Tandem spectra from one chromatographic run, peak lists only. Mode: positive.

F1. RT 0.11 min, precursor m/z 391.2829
71.049 = 0.10 / 109.045 = 0.03 / 113.099 = 0.25 / 148.916 = 0.79 /
164.930 = 0.03 / 166.860 = 0.23 / 172.964 = 0.02 / 175.099 = 0.02 /
246.130 = 0.02 / 259.144 = 0.03 / 261.034 = 0.17 / 276.842 = 0.02 /
278.017 = 0.04 / 279.101 = 1.00 / 316.255 = 0.03 / 332.178 = 0.02 /
342.214 = 0.03 / 346.978 = 0.03 / 356.410 = 0.03 / 372.992 = 0.06 /
374.129 = 0.03 / 382.122 = 0.05

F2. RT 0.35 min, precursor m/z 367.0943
125.132 = 0.03 / 177.123 = 0.05 / 179.118 = 0.05 / 185.104 = 0.04 /
193.184 = 0.07 / 253.018 = 0.06 / 265.212 = 0.07 / 280.922 = 0.03 /
284.939 = 0.05 / 304.263 = 0.10 / 305.303 = 0.05 / 307.035 = 0.15 /
308.166 = 0.06 / 309.122 = 1.00 / 318.362 = 0.04 / 322.090 = 0.08 /
329.762 = 0.04 / 331.332 = 0.12 / 340.257 = 0.28 / 341.277 = 0.03 /
349.201 = 0.18 / 350.088 = 0.05

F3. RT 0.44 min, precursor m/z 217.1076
82.999 = 0.03 / 89.076 = 0.03 / 98.994 = 0.04 / 111.126 = 0.10 /
121.927 = 0.16 / 129.061 = 0.17 / 130.109 = 0.12 / 155.108 = 0.83 /
157.142 = 0.18 / 158.207 = 0.06 / 161.128 = 0.07 / 169.837 = 0.04 /
173.124 = 1.00 / 176.103 = 0.09 / 177.904 = 0.03 / 181.057 = 0.10 /
189.031 = 0.22 / 199.112 = 0.73 / 199.885 = 0.07

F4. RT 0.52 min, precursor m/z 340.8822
128.026 = 0.15 / 183.031 = 0.23 / 192.112 = 0.17 / 219.029 = 0.10 /
225.085 = 0.07 / 228.160 = 0.06 / 235.137 = 0.12 / 257.129 = 0.09 /
264.284 = 0.17 / 267.017 = 0.41 / 276.832 = 0.12 / 280.911 = 0.36 /
287.098 = 0.17 / 296.880 = 0.17 / 299.020 = 0.05 / 305.150 = 0.21 /
322.943 = 1.00 / 324.016 = 0.46 / 324.963 = 0.32 / 327.011 = 0.10 /
338.970 = 0.07

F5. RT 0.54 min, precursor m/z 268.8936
95.103 = 0.06 / 107.903 = 0.04 / 128.969 = 0.17 / 137.091 = 0.18 /
141.039 = 0.12 / 155.130 = 0.07 / 169.123 = 0.10 / 191.117 = 0.10 /
197.173 = 0.09 / 209.131 = 0.47 / 210.163 = 0.10 / 212.262 = 0.06 /
213.080 = 0.13 / 223.082 = 0.11 / 227.133 = 0.18 / 233.204 = 0.34 /
234.124 = 0.10 / 239.934 = 0.11 / 242.210 = 0.08 / 248.872 = 0.07 /
251.177 = 1.00 / 252.019 = 0.43

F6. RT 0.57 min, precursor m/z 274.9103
63.003 = 0.04 / 82.085 = 0.05 / 84.981 = 0.09 / 89.010 = 0.11 /
124.055 = 0.10 / 169.094 = 0.12 / 177.127 = 0.10 / 179.042 = 0.13 /
196.146 = 0.13 / 205.203 = 0.14 / 214.772 = 0.10 / 216.948 = 0.08 /
219.062 = 0.15 / 232.880 = 0.09 / 257.199 = 1.00 / 258.151 = 0.14 /
264.768 = 0.05

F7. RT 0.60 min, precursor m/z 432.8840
94.995 = 0.10 / 136.093 = 0.13 / 208.881 = 0.39 / 211.204 = 0.21 /
318.840 = 0.39 / 320.850 = 1.00 / 322.074 = 0.16 / 322.970 = 0.55 /
341.305 = 0.09 / 343.111 = 0.10 / 347.890 = 0.09 / 348.889 = 0.14 /
351.133 = 0.07 / 372.952 = 0.20 / 374.224 = 0.10 / 375.096 = 0.14 /
389.876 = 0.12 / 395.169 = 0.16 / 401.934 = 0.11 / 405.134 = 0.17 /
414.157 = 0.21 / 415.308 = 0.73

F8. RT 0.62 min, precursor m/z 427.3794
110.979 = 0.06 / 122.914 = 0.04 / 128.956 = 0.18 / 141.184 = 0.07 /
185.125 = 0.10 / 203.044 = 0.16 / 251.201 = 0.08 / 269.139 = 1.00 /
287.245 = 0.33 / 297.063 = 0.06 / 315.265 = 0.28 / 325.158 = 0.03 /
328.833 = 0.04 / 332.284 = 0.03 / 343.137 = 0.10 / 364.966 = 0.06 /
371.310 = 0.03 / 383.019 = 0.09 / 398.726 = 0.06 / 400.832 = 0.04 /
409.040 = 0.19 / 410.058 = 0.10

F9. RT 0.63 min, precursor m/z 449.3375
137.954 = 0.18 / 167.017 = 0.10 / 218.009 = 0.19 / 226.981 = 0.16 /
259.163 = 0.19 / 289.170 = 0.33 / 289.835 = 0.27 / 335.221 = 0.15 /
356.435 = 0.11 / 357.193 = 0.20 / 364.115 = 0.11 / 364.911 = 0.32 /
367.036 = 0.19 / 376.002 = 0.16 / 385.878 = 0.25 / 389.138 = 0.26 /
404.948 = 0.55 / 406.191 = 0.13 / 413.262 = 0.47 / 430.919 = 1.00 /
432.039 = 0.55 / 433.049 = 0.33

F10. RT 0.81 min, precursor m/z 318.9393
123.101 = 0.04 / 129.023 = 0.07 / 164.823 = 0.03 / 186.001 = 0.04 /
188.144 = 0.04 / 191.056 = 0.04 / 208.915 = 0.04 / 229.118 = 0.02 /
232.950 = 0.05 / 234.958 = 0.07 / 241.234 = 0.09 / 245.017 = 0.04 /
251.216 = 0.04 / 258.809 = 0.25 / 262.991 = 0.04 / 273.256 = 0.09 /
273.956 = 0.07 / 274.921 = 0.06 / 275.921 = 0.04 / 283.300 = 0.15 /
301.075 = 1.00 / 301.898 = 0.08

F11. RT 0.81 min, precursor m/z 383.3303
107.067 = 0.08 / 117.111 = 0.12 / 121.054 = 0.19 / 123.038 = 0.09 /
207.022 = 0.08 / 213.173 = 0.14 / 231.046 = 0.09 / 253.253 = 0.09 /
259.091 = 0.09 / 275.230 = 0.10 / 284.964 = 0.12 / 286.244 = 0.09 /
297.100 = 0.07 / 323.358 = 0.10 / 327.200 = 0.23 / 339.170 = 0.15 /
340.862 = 0.19 / 354.172 = 0.12 / 364.384 = 0.15 / 365.138 = 1.00 /
365.890 = 0.10 / 366.691 = 0.35

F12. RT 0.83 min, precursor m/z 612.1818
220.950 = 0.06 / 267.015 = 0.06 / 349.237 = 0.07 / 355.048 = 1.00 /
356.186 = 0.38 / 357.076 = 0.93 / 358.150 = 0.10 / 371.135 = 0.16 /
372.214 = 0.08 / 373.159 = 0.32 / 417.078 = 0.09 / 435.924 = 0.23 /
514.193 = 0.09 / 519.385 = 0.07 / 526.978 = 0.06 / 539.041 = 0.08 /
549.970 = 0.07 / 552.538 = 0.08 / 579.255 = 0.33 / 580.619 = 0.12 /
590.343 = 0.20 / 594.619 = 0.24

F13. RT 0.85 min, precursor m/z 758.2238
281.071 = 0.83 / 299.054 = 0.16 / 338.200 = 0.12 / 341.050 = 0.18 /
355.159 = 0.05 / 415.047 = 0.15 / 429.135 = 0.36 / 438.354 = 0.16 /
502.214 = 0.18 / 503.203 = 1.00 / 527.240 = 0.16 / 563.327 = 0.07 /
696.630 = 0.10 / 714.532 = 0.35 / 724.688 = 0.09 / 732.226 = 0.12 /
740.489 = 0.20

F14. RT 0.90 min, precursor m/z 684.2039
207.015 = 0.03 / 266.965 = 0.06 / 285.034 = 0.03 / 341.002 = 0.13 /
345.112 = 0.02 / 355.229 = 0.16 / 365.982 = 0.02 / 379.212 = 0.04 /
383.056 = 0.03 / 384.056 = 0.08 / 429.145 = 1.00 / 437.173 = 0.12 /
541.358 = 0.07 / 552.070 = 0.02 / 595.791 = 0.03 / 639.569 = 0.05 /
650.750 = 0.03 / 666.460 = 0.05 / 667.539 = 0.11 / 678.602 = 0.13

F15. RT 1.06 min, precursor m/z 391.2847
71.049 = 0.11 / 112.966 = 0.34 / 148.930 = 0.98 / 166.916 = 0.20 /
247.153 = 0.03 / 261.257 = 0.20 / 279.085 = 1.00 / 328.980 = 0.02 /
347.079 = 0.02 / 366.046 = 0.03 / 373.153 = 0.06

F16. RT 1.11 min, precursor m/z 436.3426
185.171 = 0.04 / 231.208 = 0.04 / 232.168 = 0.04 / 255.162 = 0.05 /
290.984 = 0.03 / 323.277 = 0.13 / 324.967 = 0.03 / 347.002 = 0.05 /
350.865 = 0.07 / 359.171 = 0.04 / 375.022 = 0.03 / 376.011 = 0.06 /
377.144 = 0.03 / 379.451 = 0.03 / 390.428 = 0.16 / 391.419 = 1.00 /
392.218 = 0.09 / 396.323 = 0.03 / 401.145 = 0.04 / 418.292 = 0.10 /
419.132 = 0.12 / 428.337 = 0.04

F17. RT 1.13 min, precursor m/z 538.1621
243.197 = 0.02 / 281.157 = 0.04 / 282.046 = 0.03 / 283.250 = 0.10 /
343.108 = 0.05 / 385.977 = 0.03 / 396.774 = 0.03 / 418.943 = 0.04 /
453.163 = 0.03 / 475.163 = 0.02 / 477.897 = 0.03 / 505.193 = 0.32 /
520.241 = 0.10 / 521.171 = 1.00 / 522.133 = 0.04

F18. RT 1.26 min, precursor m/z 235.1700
105.066 = 0.13 / 111.067 = 0.21 / 119.077 = 0.05 / 123.060 = 0.11 /
128.963 = 0.19 / 149.197 = 0.13 / 155.024 = 0.09 / 179.101 = 1.00 /
180.209 = 0.17 / 189.201 = 0.18 / 207.154 = 0.10 / 217.187 = 0.22

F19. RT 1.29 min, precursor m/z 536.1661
128.953 = 0.08 / 147.065 = 0.13 / 149.045 = 0.69 / 167.055 = 0.08 /
189.180 = 0.06 / 211.270 = 0.07 / 221.085 = 0.21 / 281.051 = 0.97 /
283.000 = 0.06 / 299.061 = 1.00 / 326.967 = 0.14 / 344.977 = 0.23 /
351.361 = 0.07 / 359.031 = 0.08 / 415.035 = 0.20 / 450.851 = 0.06 /
477.098 = 0.06 / 480.931 = 0.06 / 487.803 = 0.06

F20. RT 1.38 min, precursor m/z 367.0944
123.098 = 0.03 / 209.086 = 0.03 / 233.049 = 0.03 / 239.025 = 0.03 /
247.090 = 0.02 / 281.934 = 0.02 / 285.034 = 0.06 / 298.979 = 0.03 /
306.887 = 0.02 / 309.025 = 1.00 / 323.093 = 0.05 / 324.133 = 0.03 /
325.171 = 0.02 / 339.294 = 0.03 / 340.062 = 0.38 / 342.016 = 0.04 /
349.309 = 0.21 / 350.202 = 0.06

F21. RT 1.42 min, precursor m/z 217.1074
111.143 = 0.07 / 125.095 = 0.18 / 141.951 = 0.12 / 147.025 = 0.20 /
155.076 = 0.35 / 158.127 = 0.18 / 158.928 = 0.24 / 171.055 = 0.15 /
172.034 = 0.07 / 173.004 = 1.00 / 175.025 = 0.20 / 176.054 = 0.14 /
199.129 = 0.64 / 200.063 = 0.21 / 214.149 = 0.10

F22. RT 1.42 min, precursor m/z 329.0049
137.028 = 0.04 / 175.204 = 0.12 / 176.966 = 0.17 / 199.148 = 0.02 /
209.112 = 0.12 / 215.255 = 0.03 / 242.852 = 0.06 / 243.955 = 0.05 /
244.996 = 0.06 / 247.163 = 0.02 / 250.997 = 0.39 / 253.042 = 1.00 /
255.106 = 0.06 / 268.030 = 0.02 / 269.181 = 0.07 / 271.019 = 0.05 /
285.135 = 0.08 / 287.077 = 0.05 / 294.274 = 0.03 / 302.924 = 0.03 /
311.125 = 0.05 / 312.033 = 0.06

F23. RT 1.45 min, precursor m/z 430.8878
131.002 = 0.05 / 180.158 = 0.06 / 208.973 = 0.16 / 210.941 = 0.10 /
213.264 = 0.05 / 267.300 = 0.07 / 319.000 = 0.47 / 320.324 = 0.06 /
321.014 = 1.00 / 321.886 = 0.08 / 322.967 = 0.04 / 328.391 = 0.06 /
341.115 = 0.07 / 342.058 = 0.16 / 343.038 = 0.28 / 348.978 = 0.07 /
385.348 = 0.04 / 386.046 = 0.07 / 387.101 = 0.07 / 403.253 = 0.04 /
412.267 = 0.07 / 413.363 = 0.12

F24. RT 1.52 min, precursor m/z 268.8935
97.020 = 0.02 / 98.072 = 0.02 / 123.144 = 0.08 / 129.015 = 0.04 /
155.164 = 0.05 / 167.143 = 0.05 / 187.146 = 0.13 / 195.198 = 0.14 /
219.264 = 0.03 / 223.154 = 0.12 / 251.268 = 1.00 / 252.209 = 0.20

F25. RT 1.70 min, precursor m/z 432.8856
127.169 = 0.08 / 165.158 = 0.05 / 208.957 = 0.06 / 211.000 = 0.17 /
213.096 = 0.07 / 293.366 = 0.12 / 318.986 = 0.13 / 321.010 = 1.00 /
323.026 = 0.80 / 347.165 = 0.05 / 351.043 = 0.05 / 370.087 = 0.06 /
375.199 = 0.07 / 387.731 = 0.10 / 388.963 = 0.09 / 390.069 = 0.05 /
395.073 = 0.04 / 407.262 = 0.06 / 410.493 = 0.13 / 415.254 = 0.75 /
416.470 = 0.22 / 418.778 = 0.05

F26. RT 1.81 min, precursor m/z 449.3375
99.074 = 0.15 / 101.028 = 0.09 / 122.976 = 0.16 / 193.180 = 0.17 /
359.832 = 0.09 / 364.980 = 0.49 / 377.269 = 0.34 / 386.682 = 0.35 /
389.004 = 0.12 / 390.832 = 0.22 / 392.992 = 0.26 / 397.096 = 0.19 /
403.302 = 0.08 / 406.097 = 0.44 / 422.979 = 0.63 / 424.004 = 0.35 /
431.063 = 0.49 / 431.760 = 0.92 / 433.004 = 1.00 / 440.157 = 0.39

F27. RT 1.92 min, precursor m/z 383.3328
122.981 = 0.20 / 181.000 = 0.11 / 214.954 = 0.13 / 223.061 = 0.15 /
227.277 = 0.20 / 235.191 = 0.16 / 247.180 = 0.11 / 259.193 = 0.13 /
285.084 = 0.27 / 296.118 = 0.10 / 298.118 = 0.28 / 311.047 = 0.17 /
321.057 = 0.12 / 322.994 = 0.61 / 324.184 = 0.52 / 325.116 = 0.16 /
327.086 = 0.34 / 339.306 = 0.16 / 340.006 = 0.25 / 355.356 = 0.15 /
358.841 = 0.12 / 364.916 = 1.00

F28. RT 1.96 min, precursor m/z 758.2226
207.124 = 0.07 / 221.119 = 0.04 / 281.057 = 0.89 / 299.241 = 0.20 /
313.278 = 0.06 / 341.118 = 0.15 / 355.082 = 0.11 / 358.766 = 0.04 /
429.384 = 0.09 / 502.733 = 0.52 / 503.384 = 1.00 / 604.751 = 0.11 /
673.184 = 0.32 / 674.396 = 0.05 / 677.253 = 0.10 / 698.025 = 0.23 /
700.156 = 0.07 / 714.761 = 0.11 / 740.485 = 0.08

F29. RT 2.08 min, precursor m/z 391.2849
71.035 = 0.13 / 113.008 = 0.28 / 148.954 = 1.00 / 166.962 = 0.16 /
261.056 = 0.15 / 279.119 = 0.87 / 307.144 = 0.02 / 345.184 = 0.03 /
346.800 = 0.03 / 347.993 = 0.03 / 360.746 = 0.04 / 373.266 = 0.05 /
374.223 = 0.03

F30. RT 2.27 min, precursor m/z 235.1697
99.077 = 0.22 / 118.136 = 0.30 / 121.001 = 0.37 / 128.921 = 0.81 /
130.094 = 0.40 / 175.098 = 0.50 / 176.219 = 0.23 / 189.106 = 0.43 /
192.048 = 0.56 / 207.872 = 1.00

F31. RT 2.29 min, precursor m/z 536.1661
99.105 = 0.05 / 128.954 = 0.10 / 149.045 = 0.48 / 160.104 = 0.06 /
167.055 = 0.08 / 211.124 = 0.07 / 221.084 = 0.08 / 223.064 = 0.09 /
262.790 = 0.05 / 281.051 = 1.00 / 299.062 = 0.88 / 324.375 = 0.06 /
326.967 = 0.13 / 344.977 = 0.22 / 358.702 = 0.06 / 359.029 = 0.08 /
361.084 = 0.06 / 362.147 = 0.06 / 379.116 = 0.06 / 415.036 = 0.60 /
415.690 = 0.06 / 423.731 = 0.07

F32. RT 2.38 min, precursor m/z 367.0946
173.053 = 0.03 / 225.205 = 0.03 / 233.157 = 0.05 / 239.123 = 0.04 /
271.172 = 0.03 / 275.227 = 0.02 / 288.361 = 0.02 / 293.350 = 0.03 /
301.259 = 0.02 / 308.093 = 0.10 / 309.017 = 1.00 / 323.342 = 0.02 /
323.960 = 0.04 / 326.079 = 0.05 / 340.187 = 0.27 / 341.027 = 0.03 /
349.065 = 0.16 / 350.356 = 0.03 / 364.024 = 0.03

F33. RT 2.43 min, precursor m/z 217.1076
115.044 = 0.04 / 128.935 = 0.02 / 130.046 = 0.05 / 155.111 = 0.76 /
157.984 = 0.25 / 173.061 = 1.00 / 199.105 = 0.72 / 200.175 = 0.03

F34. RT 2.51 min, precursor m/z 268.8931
67.059 = 0.05 / 153.158 = 0.02 / 165.179 = 0.05 / 167.148 = 0.05 /
191.139 = 0.07 / 195.075 = 0.03 / 197.034 = 0.03 / 203.152 = 0.04 /
210.202 = 0.08 / 219.195 = 0.08 / 222.180 = 0.02 / 226.182 = 0.08 /
227.198 = 0.04 / 233.254 = 0.19 / 251.249 = 1.00 / 252.283 = 0.07

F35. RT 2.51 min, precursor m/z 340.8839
137.086 = 0.27 / 157.204 = 0.15 / 164.876 = 0.38 / 225.134 = 0.03 /
259.049 = 0.24 / 260.977 = 0.06 / 265.940 = 0.17 / 267.298 = 0.19 /
280.940 = 0.11 / 298.893 = 0.06 / 305.187 = 0.16 / 315.058 = 0.35 /
322.812 = 1.00

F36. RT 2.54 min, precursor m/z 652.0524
257.120 = 0.04 / 328.115 = 0.03 / 369.077 = 0.16 / 426.014 = 0.03 /
448.946 = 1.00 / 531.976 = 0.08 / 532.594 = 0.03 / 554.043 = 0.07 /
565.761 = 0.04 / 609.027 = 0.03 / 611.936 = 0.03 / 620.540 = 0.06 /
633.792 = 0.02 / 634.406 = 0.02 / 635.466 = 0.22

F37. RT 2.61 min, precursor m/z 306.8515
116.888 = 0.04 / 126.101 = 0.04 / 164.920 = 1.00 / 189.070 = 0.04 /
202.954 = 0.05 / 228.174 = 0.04 / 251.047 = 0.15 / 306.852 = 0.28

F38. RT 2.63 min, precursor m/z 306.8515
149.057 = 0.06 / 153.052 = 0.09 / 154.919 = 0.06 / 172.018 = 0.10 /
174.119 = 0.15 / 179.131 = 0.07 / 225.134 = 0.06 / 233.110 = 0.06 /
247.237 = 0.13 / 249.021 = 0.11 / 250.162 = 0.04 / 251.101 = 1.00 /
259.064 = 0.08 / 260.252 = 0.07 / 265.185 = 0.11 / 266.010 = 0.24 /
271.229 = 0.13 / 275.039 = 0.08 / 278.147 = 0.05 / 279.132 = 0.13 /
289.204 = 0.69 / 290.078 = 0.20

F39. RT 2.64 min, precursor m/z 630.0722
337.050 = 0.08 / 403.959 = 0.09 / 424.344 = 0.08 / 426.258 = 0.06 /
427.079 = 1.00 / 457.179 = 0.06 / 501.020 = 0.06 / 511.887 = 0.14 /
521.990 = 0.06 / 526.412 = 0.05 / 529.009 = 0.06 / 532.064 = 0.06 /
543.913 = 0.10 / 554.477 = 0.06 / 567.996 = 0.05 / 577.300 = 0.10 /
594.301 = 0.13 / 597.372 = 0.08 / 612.487 = 0.23 / 613.375 = 0.20 /
620.911 = 0.07 / 622.637 = 0.05

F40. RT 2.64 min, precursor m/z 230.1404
114.065 = 0.02 / 125.902 = 0.02 / 166.048 = 0.04 / 188.087 = 0.03 /
202.176 = 0.03 / 230.140 = 1.00

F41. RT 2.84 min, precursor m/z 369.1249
91.054 = 0.04 / 116.033 = 0.05 / 116.070 = 0.09 / 160.043 = 0.37 /
161.046 = 0.22 / 162.038 = 1.00 / 176.071 = 0.08 / 202.032 = 0.06 /
203.081 = 0.05 / 208.097 = 0.07 / 217.064 = 0.12 / 218.068 = 0.12 /
219.059 = 0.42 / 219.079 = 0.03 / 220.043 = 0.05 / 221.047 = 0.04 /
222.037 = 0.15 / 234.059 = 0.06 / 236.052 = 0.07 / 319.091 = 0.06 /
336.109 = 0.03 / 337.103 = 0.26

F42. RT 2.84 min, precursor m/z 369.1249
115.987 = 0.03 / 159.958 = 0.29 / 160.943 = 0.20 / 161.961 = 1.00 /
208.054 = 0.20 / 209.038 = 0.03 / 210.155 = 0.04 / 234.026 = 0.08 /
337.109 = 0.23 / 351.308 = 0.03

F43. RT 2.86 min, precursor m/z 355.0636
261.011 = 1.00 / 310.171 = 0.03 / 311.141 = 0.09 / 323.033 = 0.07 /
325.055 = 0.04 / 337.128 = 0.12 / 338.290 = 0.02 / 355.065 = 0.23

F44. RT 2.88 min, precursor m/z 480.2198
122.985 = 0.03 / 157.058 = 0.03 / 217.982 = 0.09 / 239.190 = 0.02 /
253.150 = 0.03 / 262.201 = 0.08 / 263.101 = 0.84 / 350.271 = 0.03 /
373.004 = 0.05 / 391.056 = 0.03 / 399.152 = 0.07 / 403.226 = 0.03 /
417.256 = 0.10 / 432.293 = 0.02 / 432.942 = 0.05 / 434.113 = 0.20 /
435.202 = 1.00 / 436.125 = 0.03 / 462.249 = 0.20 / 463.381 = 0.09 /
471.998 = 0.08

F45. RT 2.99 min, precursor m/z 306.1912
97.043 = 0.15 / 101.078 = 0.10 / 115.066 = 0.21 / 122.975 = 0.07 /
124.988 = 0.33 / 143.063 = 0.31 / 151.121 = 0.06 / 165.134 = 0.14 /
174.133 = 0.06 / 187.112 = 0.10 / 207.159 = 0.11 / 215.144 = 0.25 /
222.148 = 0.07 / 225.005 = 0.14 / 232.163 = 0.59 / 243.103 = 0.80 /
251.086 = 1.00 / 261.105 = 0.30 / 271.212 = 0.10 / 274.194 = 0.06 /
288.177 = 0.81 / 289.108 = 0.63

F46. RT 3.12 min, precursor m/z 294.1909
97.075 = 0.04 / 99.036 = 0.11 / 101.006 = 0.47 / 111.129 = 0.03 /
113.080 = 0.03 / 115.052 = 0.03 / 120.998 = 0.19 / 123.013 = 0.47 /
130.998 = 0.11 / 157.116 = 0.03 / 180.227 = 0.03 / 181.096 = 0.31 /
220.129 = 0.36 / 221.221 = 0.03 / 231.094 = 0.86 / 234.210 = 0.03 /
236.216 = 0.03 / 248.303 = 0.03 / 249.239 = 0.05 / 258.300 = 0.03 /
276.231 = 1.00 / 277.245 = 0.11

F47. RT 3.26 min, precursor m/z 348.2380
96.963 = 0.10 / 99.029 = 0.05 / 110.999 = 0.09 / 112.997 = 0.20 /
121.027 = 0.04 / 123.078 = 0.14 / 127.034 = 0.10 / 139.056 = 0.11 /
156.952 = 0.08 / 167.080 = 0.31 / 185.049 = 0.18 / 207.107 = 0.05 /
227.077 = 0.08 / 235.114 = 0.09 / 243.172 = 0.04 / 251.196 = 0.15 /
267.191 = 0.06 / 274.217 = 0.13 / 285.101 = 1.00 / 303.264 = 0.10 /
330.213 = 0.51 / 331.255 = 0.06

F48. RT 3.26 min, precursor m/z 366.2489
95.978 = 0.30 / 97.064 = 0.86 / 100.995 = 0.38 / 112.839 = 0.33 /
123.081 = 0.40 / 131.070 = 1.00 / 158.944 = 0.32 / 185.042 = 0.41 /
193.939 = 0.30 / 203.054 = 0.42 / 204.055 = 0.64 / 246.030 = 0.51 /
269.179 = 0.33 / 280.018 = 0.35

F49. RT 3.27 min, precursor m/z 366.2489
95.070 = 0.07 / 96.988 = 0.15 / 98.988 = 0.07 / 101.039 = 0.12 /
114.994 = 0.08 / 123.018 = 0.29 / 131.098 = 0.15 / 141.052 = 0.12 /
155.112 = 0.09 / 157.111 = 0.07 / 159.974 = 0.26 / 181.138 = 0.11 /
269.220 = 0.10 / 278.265 = 0.08 / 284.093 = 0.08 / 285.072 = 0.19 /
287.150 = 0.08 / 303.161 = 1.00 / 309.252 = 0.14 / 321.194 = 0.21 /
335.084 = 0.11 / 348.225 = 0.74

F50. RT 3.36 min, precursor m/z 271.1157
113.018 = 0.13 / 122.975 = 0.13 / 125.025 = 0.09 / 135.988 = 0.02 /
136.959 = 0.27 / 138.004 = 0.04 / 138.989 = 0.15 / 140.117 = 0.04 /
165.102 = 0.03 / 170.013 = 0.03 / 179.115 = 0.03 / 181.093 = 0.10 /
197.051 = 1.00 / 197.942 = 0.03 / 211.141 = 0.03 / 225.203 = 0.03 /
235.268 = 0.02 / 239.236 = 0.06 / 243.234 = 0.04 / 253.163 = 0.19

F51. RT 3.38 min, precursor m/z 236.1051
97.088 = 0.12 / 114.091 = 0.01 / 128.954 = 0.01 / 138.128 = 0.01 /
150.031 = 0.01 / 177.055 = 0.01 / 178.063 = 0.23 / 179.107 = 0.01 /
190.063 = 0.01 / 219.102 = 0.25 / 236.105 = 1.00

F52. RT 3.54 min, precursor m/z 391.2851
71.063 = 0.09 / 113.154 = 0.30 / 148.926 = 0.96 / 167.059 = 0.23 /
261.193 = 0.14 / 279.183 = 1.00 / 338.987 = 0.02 / 347.053 = 0.03 /
372.981 = 0.05

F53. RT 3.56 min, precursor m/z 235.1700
122.113 = 0.05 / 128.927 = 0.10 / 135.146 = 0.06 / 138.088 = 0.05 /
149.879 = 0.06 / 164.036 = 0.05 / 175.052 = 0.18 / 177.100 = 0.12 /
177.951 = 0.11 / 178.981 = 0.30 / 180.034 = 0.07 / 191.115 = 0.04 /
199.175 = 0.03 / 217.200 = 0.73 / 218.088 = 0.17 / 219.084 = 1.00 /
219.895 = 0.03

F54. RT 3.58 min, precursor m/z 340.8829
97.104 = 0.33 / 109.075 = 0.51 / 112.006 = 0.74 / 187.199 = 0.34 /
257.065 = 0.67 / 267.181 = 0.43 / 297.230 = 0.28 / 299.107 = 0.94 /
323.006 = 1.00 / 324.149 = 0.38

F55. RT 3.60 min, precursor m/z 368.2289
91.090 = 0.08 / 111.099 = 0.08 / 159.927 = 1.00 / 160.974 = 0.46 /
162.102 = 0.19 / 169.027 = 0.07 / 208.221 = 0.11 / 209.113 = 0.31 /
226.902 = 0.11 / 232.083 = 0.18 / 233.024 = 0.10 / 240.157 = 0.09 /
242.189 = 0.08 / 246.067 = 0.10 / 262.290 = 0.10 / 294.326 = 0.07 /
305.054 = 0.14 / 322.236 = 0.08 / 332.289 = 0.13 / 336.177 = 0.25 /
350.192 = 0.85 / 351.118 = 0.18

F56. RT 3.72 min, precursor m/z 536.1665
104.902 = 0.06 / 132.123 = 0.07 / 143.145 = 0.08 / 147.065 = 0.14 /
149.045 = 0.46 / 172.150 = 0.07 / 221.085 = 0.09 / 223.064 = 0.09 /
274.874 = 0.06 / 281.051 = 1.00 / 299.061 = 0.84 / 319.930 = 0.05 /
330.363 = 0.06 / 341.017 = 0.12 / 343.419 = 0.06 / 344.976 = 0.18 /
359.030 = 0.10 / 411.766 = 0.07 / 415.036 = 0.47

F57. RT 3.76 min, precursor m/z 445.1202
171.156 = 0.06 / 195.097 = 0.03 / 238.011 = 0.02 / 253.290 = 0.04 /
278.988 = 0.03 / 313.301 = 0.03 / 331.281 = 0.02 / 340.997 = 0.03 /
385.389 = 0.03 / 387.276 = 0.04 / 400.344 = 0.10 / 413.286 = 0.02 /
427.329 = 0.18 / 428.368 = 0.11 / 429.213 = 1.00 / 436.258 = 0.06 /
437.009 = 0.56

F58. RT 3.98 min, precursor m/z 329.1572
95.002 = 0.02 / 122.999 = 0.11 / 136.943 = 0.23 / 138.011 = 0.05 /
139.007 = 0.05 / 165.109 = 0.04 / 181.063 = 0.17 / 183.049 = 0.28 /
195.051 = 0.19 / 197.072 = 0.42 / 237.179 = 0.04 / 239.159 = 0.06 /
251.114 = 0.05 / 253.074 = 0.07 / 255.122 = 1.00 / 269.179 = 0.08 /
271.127 = 0.06 / 311.250 = 0.04

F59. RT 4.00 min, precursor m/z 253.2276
115.024 = 0.05 / 123.085 = 0.13 / 136.127 = 0.04 / 139.002 = 0.07 /
140.117 = 0.19 / 163.130 = 0.04 / 175.150 = 0.10 / 177.062 = 0.12 /
179.177 = 0.09 / 180.224 = 0.22 / 180.983 = 0.06 / 189.135 = 0.05 /
193.104 = 0.15 / 195.162 = 0.30 / 197.081 = 0.06 / 207.141 = 0.13 /
209.094 = 0.04 / 211.221 = 0.05 / 217.071 = 0.18 / 235.230 = 1.00 /
236.262 = 0.49 / 253.231 = 0.11

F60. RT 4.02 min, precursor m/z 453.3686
208.119 = 0.03 / 209.259 = 0.04 / 210.144 = 0.67 / 226.148 = 0.22 /
227.189 = 0.29 / 244.178 = 0.25 / 417.425 = 0.10 / 418.412 = 0.04 /
435.437 = 1.00 / 436.391 = 0.28

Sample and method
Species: Homo sapiens
MS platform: LTQ Orbitrap Velos
Method: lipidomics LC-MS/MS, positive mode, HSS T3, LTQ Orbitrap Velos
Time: 0 h
Treatment: icMERS-CoV infection
Material: primary lung fibroblasts
Data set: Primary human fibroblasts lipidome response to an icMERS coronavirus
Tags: omics, lipidomics, MERS-CoV, CoronaMassKB
